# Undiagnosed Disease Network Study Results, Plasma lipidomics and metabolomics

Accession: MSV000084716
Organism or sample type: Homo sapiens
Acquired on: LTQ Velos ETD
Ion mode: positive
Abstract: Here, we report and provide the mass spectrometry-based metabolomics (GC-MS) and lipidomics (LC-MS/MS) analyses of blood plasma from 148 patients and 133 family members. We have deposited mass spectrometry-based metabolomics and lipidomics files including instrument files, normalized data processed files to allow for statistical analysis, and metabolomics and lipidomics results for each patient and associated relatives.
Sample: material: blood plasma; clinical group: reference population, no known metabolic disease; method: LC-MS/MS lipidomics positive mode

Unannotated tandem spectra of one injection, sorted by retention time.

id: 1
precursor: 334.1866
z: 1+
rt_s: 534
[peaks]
97.0794 / 26
99.1131 / 15
101.0461 / 32
109.0813 / 21
111.1466 / 11
113.1057 / 28
115.0198 / 18
123.1217 / 12
125.1148 / 10
141.1324 / 13
149.0510 / 20
157.0909 / 15
167.1840 / 14
169.0928 / 28
171.1696 / 32
187.1637 / 8
215.1888 / 26
257.0210 / 10
288.2055 / 12
299.0794 / 26
316.2361 / 49
317.1384 / 100
//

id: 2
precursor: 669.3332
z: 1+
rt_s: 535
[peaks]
181.0267 / 18
189.0319 / 3
227.0477 / 3
245.0945 / 7
283.1105 / 12
313.1211 / 31
339.1730 / 3
353.1889 / 3
369.1838 / 100
383.2001 / 3
501.1455 / 4
557.2087 / 54
613.2714 / 89
669.3338 / 39
//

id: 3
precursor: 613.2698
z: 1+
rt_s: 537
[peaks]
123.0419 / 3
175.0157 / 2
181.0266 / 8
189.0314 / 5
227.0475 / 5
239.0478 / 2
245.0945 / 8
257.0582 / 2
283.1104 / 12
297.1265 / 2
313.1207 / 100
327.1369 / 3
369.1836 / 29
383.2023 / 2
501.1447 / 8
557.2081 / 82
613.2704 / 37
//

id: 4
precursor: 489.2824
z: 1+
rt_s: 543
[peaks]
146.9487 / 13
255.1133 / 7
307.2387 / 28
343.4118 / 9
357.3322 / 6
359.2546 / 15
377.1527 / 11
401.3129 / 16
427.3112 / 6
429.2448 / 24
431.1760 / 13
443.2682 / 9
444.3133 / 10
445.4380 / 21
447.4077 / 6
453.5396 / 15
454.4438 / 12
457.4518 / 7
461.3922 / 6
471.4493 / 100
472.3447 / 50
480.8944 / 60
//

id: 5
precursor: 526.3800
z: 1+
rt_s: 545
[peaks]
184.1083 / 22
185.0565 / 6
507.3917 / 100
508.2787 / 19
//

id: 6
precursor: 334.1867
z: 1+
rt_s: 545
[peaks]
101.1311 / 19
109.1085 / 11
113.0720 / 14
115.1375 / 16
139.1644 / 7
149.1790 / 13
157.1104 / 13
167.1106 / 12
169.1162 / 28
171.1584 / 19
205.1040 / 8
215.2313 / 34
241.2882 / 8
257.1363 / 11
259.1766 / 7
271.3018 / 8
274.2941 / 9
281.9445 / 9
298.2605 / 8
299.0649 / 21
316.2018 / 52
317.2492 / 100
//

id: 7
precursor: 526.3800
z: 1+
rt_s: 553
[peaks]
184.0434 / 29
185.0499 / 11
186.0726 / 5
506.5226 / 5
507.4270 / 69
508.3752 / 100
//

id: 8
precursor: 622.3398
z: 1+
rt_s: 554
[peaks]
184.0406 / 5
459.3029 / 3
481.4731 / 3
491.3326 / 2
492.3777 / 3
503.2363 / 8
506.3074 / 12
532.4017 / 2
562.3098 / 100
563.2378 / 17
587.3992 / 4
603.5167 / 4
604.4025 / 17
605.3653 / 12
613.0594 / 6
613.9917 / 4
//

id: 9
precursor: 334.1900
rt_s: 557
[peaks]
97.0886 / 33
99.1359 / 18
111.1108 / 11
113.0713 / 20
115.1010 / 30
131.1762 / 9
139.1136 / 8
141.1409 / 8
149.1313 / 15
157.1844 / 20
167.1835 / 20
169.1779 / 19
171.1094 / 23
215.1726 / 26
256.8149 / 6
271.2121 / 7
274.1338 / 19
276.3124 / 6
298.2236 / 8
299.1418 / 24
316.2572 / 43
317.1607 / 100
//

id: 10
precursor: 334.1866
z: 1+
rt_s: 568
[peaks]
97.1179 / 24
99.1348 / 18
101.0958 / 26
109.1092 / 13
113.1533 / 20
115.0929 / 19
123.0855 / 9
131.1637 / 10
139.0178 / 8
141.1585 / 8
149.0316 / 11
157.1351 / 12
167.1783 / 16
169.0992 / 21
171.1885 / 16
204.1985 / 9
215.2057 / 19
243.2101 / 9
274.0262 / 10
299.1749 / 18
316.1386 / 41
317.1412 / 100
//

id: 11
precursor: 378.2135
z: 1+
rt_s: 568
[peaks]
95.1172 / 18
97.0718 / 26
99.0818 / 53
111.0258 / 22
113.1261 / 27
115.1508 / 34
123.1312 / 30
137.0769 / 13
141.0956 / 27
153.1921 / 11
157.0740 / 44
195.2126 / 14
248.1754 / 20
290.2863 / 13
315.2243 / 16
318.2054 / 26
319.2491 / 11
342.2763 / 11
343.2243 / 26
359.3754 / 31
360.3044 / 98
361.1765 / 100
//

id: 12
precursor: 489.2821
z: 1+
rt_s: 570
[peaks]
271.1526 / 9
283.0596 / 10
359.2972 / 17
375.2647 / 11
377.2269 / 11
385.1772 / 11
389.4098 / 8
401.2670 / 20
412.4173 / 9
415.2432 / 10
429.2072 / 30
431.3260 / 21
433.2716 / 9
443.2988 / 13
444.3337 / 8
445.3724 / 30
453.3756 / 12
454.3866 / 23
470.4977 / 20
471.3331 / 100
472.2778 / 63
480.8797 / 42
//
